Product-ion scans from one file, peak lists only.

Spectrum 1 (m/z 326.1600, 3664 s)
326.160 100
